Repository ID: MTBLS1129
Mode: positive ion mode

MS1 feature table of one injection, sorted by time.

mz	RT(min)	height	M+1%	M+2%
366.899	2.65	5.3e3	-	-
458.255	2.65	1.4e4	56	-
538.941	2.65	1.2e4	-	-
539.616	2.65	6.4e3	-	-
388.253	2.66	3.5e4	-	-
593.910	2.66	2.4e4	-	-
371.224	2.66	2.1e4	24	-
594.108	2.66	1.9e4	-	-
594.313	2.66	1.3e4	-	-
593.705	2.66	1.2e4	-	-
742.131	2.66	8.4e3	-	-
325.205	2.66	7.6e3	-	-
495.090	2.66	6.7e3	62	-
389.252	2.66	6.5e3	-	-
519.763	2.67	4.0e4	49	-
706.654	2.67	2.0e4	-	-
988.312	2.67	1.7e4	-	-
823.264	2.67	1.5e4	-	-
988.513	2.67	1.4e4	-	-
617.704	2.67	1.4e4	-	-
359.497	2.67	1.3e4	-	-
618.449	2.67	1.3e4	-	-
493.788	2.67	9.8e3	-	-
829.919	2.67	9.5e3	88	-
988.709	2.67	8.7e3	-	-
711.646	2.67	8.1e3	-	-
538.740	2.67	7.7e3	-	-
491.257	2.67	7.3e3	48	-
386.875	2.67	6.5e3	-	-
318.191	2.67	6.5e3	-	-
552.736	2.67	5.8e3	-	-
362.234	2.67	5.4e3	-	-
549.634	2.67	5.3e3	-	-
594.509	2.67	5.2e3	-	-
706.511	2.67	4.2e4	-	-
823.428	2.67	4.0e4	93	-
618.205	2.67	3.6e4	-	-
667.096	2.67	3.5e4	42	-
617.828	2.67	3.4e4	69	-
666.844	2.67	2.8e4	100	-
